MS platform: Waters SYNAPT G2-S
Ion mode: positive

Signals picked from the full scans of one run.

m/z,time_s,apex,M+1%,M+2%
425.284,698,3.4e2,-,-
525.366,698,3.3e2,-,-
521.345,698,3.2e2,-,-
950.293,698,3.2e2,-,-
628.502,698,3.0e2,-,-
520.343,698,2.7e2,-,-
435.250,698,2.6e2,-,-
170.129,698,2.6e2,-,-
133.065,698,2.5e2,-,-
540.346,698,2.2e2,-,-
875.500,698,1.7e2,-,-
461.323,700,4.2e2,-,-
859.530,700,3.9e2,-,-
300.290,700,2.2e2,-,-
258.279,700,5.1e2,-,-
375.560,700,3.0e2,-,-
149.024,700,2.3e2,-,-
771.523,701,6.0e2,54,-
424.662,701,3.7e2,-,-
404.323,701,2.1e2,-,-
411.290,701,1.8e2,-,-
797.530,702,5.0e2,-,-
443.304,702,4.2e2,-,-
413.290,702,3.8e2,-,-
460.183,702,3.6e2,-,-
1034.386,702,3.3e2,80,-
281.248,702,2.6e2,-,-
886.562,702,2.5e2,-,-
1043.350,702,2.3e2,-,-
265.252,702,1.5e2,-,-
506.670,704,4.2e2,-,-
559.372,704,4.9e2,-,-
445.224,704,4.3e2,-,-
421.339,704,4.2e2,-,-
931.523,704,4.2e2,-,-
886.539,704,3.7e2,-,-
509.003,704,2.6e2,-,-
1091.291,704,2.4e2,-,-
520.334,704,1.9e2,-,-
319.287,704,5.9e2,-,-
901.526,704,5.9e2,-,-
926.531,704,4.8e2,-,-
503.275,704,4.6e2,-,-
535.148,704,3.7e2,89,-
512.187,704,3.1e2,-,-
465.248,704,2.9e2,-,-
913.563,704,2.6e2,-,-
150.112,704,2.4e2,-,-
212.200,704,2.4e2,-,-
350.255,704,2.3e2,-,-
1006.356,705,4.8e2,-,-
651.531,705,4.0e2,-,-
403.322,705,3.2e2,-,-
502.673,705,2.8e2,-,-
628.503,705,2.7e2,-,-
412.307,705,2.7e2,-,-
345.276,705,2.2e2,-,-
622.336,705,2.2e2,-,-
187.146,705,4.9e2,-,-
632.557,705,3.6e2,-,-
513.373,705,3.2e2,-,-
330.254,705,1.5e2,-,-
304.298,706,5.5e2,-,-
195.124,706,4.8e2,-,-
527.168,706,4.1e2,-,-
788.546,706,5.8e2,-,-
617.299,706,5.4e2,-,-
551.507,706,5.3e2,-,-
1034.369,706,5.2e2,-,-
400.362,706,3.6e2,-,-
834.528,706,3.3e2,-,-
540.348,706,2.6e2,-,-
888.574,708,4.6e2,-,-
140.003,708,4.2e2,-,-
1007.358,708,3.0e2,-,-
591.285,708,2.9e2,-,-
560.378,708,1.8e2,-,-
584.299,708,1.8e2,-,-
453.287,708,1.7e2,-,-
531.257,709,5.7e2,-,-
541.274,709,2.5e2,-,-
840.568,709,1.5e2,-,-
297.240,710,5.0e2,-,-
1024.617,710,4.5e2,-,-
320.291,710,3.2e2,-,-
938.572,710,2.0e2,-,-
409.344,710,1.6e2,-,-
583.305,711,4.5e2,-,-
474.349,711,4.4e2,-,-
445.295,711,3.8e2,-,-
583.321,711,2.8e2,-,-
933.544,711,2.5e2,-,-
603.317,711,4.7e2,-,-
279.230,711,3.8e2,-,-
527.173,711,3.4e2,-,-
787.483,711,3.2e2,-,-
518.195,711,3.0e2,-,-
435.249,711,2.6e2,-,-
770.131,712,4.3e2,-,-
627.330,712,3.9e2,-,-
